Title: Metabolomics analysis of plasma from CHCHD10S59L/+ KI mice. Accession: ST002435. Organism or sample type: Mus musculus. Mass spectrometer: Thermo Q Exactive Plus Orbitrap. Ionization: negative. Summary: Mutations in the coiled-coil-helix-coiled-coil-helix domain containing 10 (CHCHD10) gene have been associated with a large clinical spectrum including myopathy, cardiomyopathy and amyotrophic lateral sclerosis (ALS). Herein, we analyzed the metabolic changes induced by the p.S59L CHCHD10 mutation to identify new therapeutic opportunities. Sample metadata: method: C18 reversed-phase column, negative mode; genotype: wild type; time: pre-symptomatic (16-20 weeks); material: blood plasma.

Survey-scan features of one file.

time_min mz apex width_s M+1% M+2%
0.88 372.082 7.7e5 2 - -
0.88 397.080 7.3e5 1 - -
0.88 207.051 6.5e5 5 - -
0.88 179.019 6.3e5 2 - -
0.88 339.074 6.1e5 1 - -
0.88 427.922 6.0e5 2 - -
0.88 369.085 5.9e5 1 - -
0.88 440.027 4.9e5 1 - -
0.88 187.965 4.3e5 2 - -
0.88 398.099 4.1e5 1 - -
0.88 478.873 3.9e5 2 - -
0.88 100.925 3.6e5 3 - -
0.88 170.954 3.4e5 1 - -
0.88 251.052 3.3e5 2 - -
0.88 602.746 3.2e5 2 - -
0.88 722.705 3.1e5 2 - -
0.88 525.899 3.0e5 2 - -
0.88 111.019 3.0e5 4 - -
0.88 592.780 3.0e5 3 - -
0.88 291.013 2.8e5 2 - -
0.88 142.974 2.6e5 3 - -
0.88 242.960 2.4e5 2 - -
0.88 312.870 2.3e5 3 - -
0.88 614.806 2.3e5 2 - -
0.88 465.794 2.1e5 1 - -
0.88 588.771 1.7e5 1 - -
0.88 325.096 1.6e5 2 - -
0.88 319.962 1.5e5 2 - -
0.89 234.901 7.7e5 3 - -
0.89 294.977 6.4e5 2 - -
0.89 241.892 5.2e5 2 - -
0.89 554.824 4.5e5 2 - -
0.89 706.731 4.0e5 2 - -
0.89 247.858 3.9e5 1 - -
0.89 318.060 3.5e5 3 - -
0.89 334.851 2.8e5 3 - -
0.89 317.009 2.8e5 1 - -
0.89 782.726 2.6e5 1 - -
0.89 481.769 2.5e5 2 - -
0.89 345.835 1.7e5 1 - -
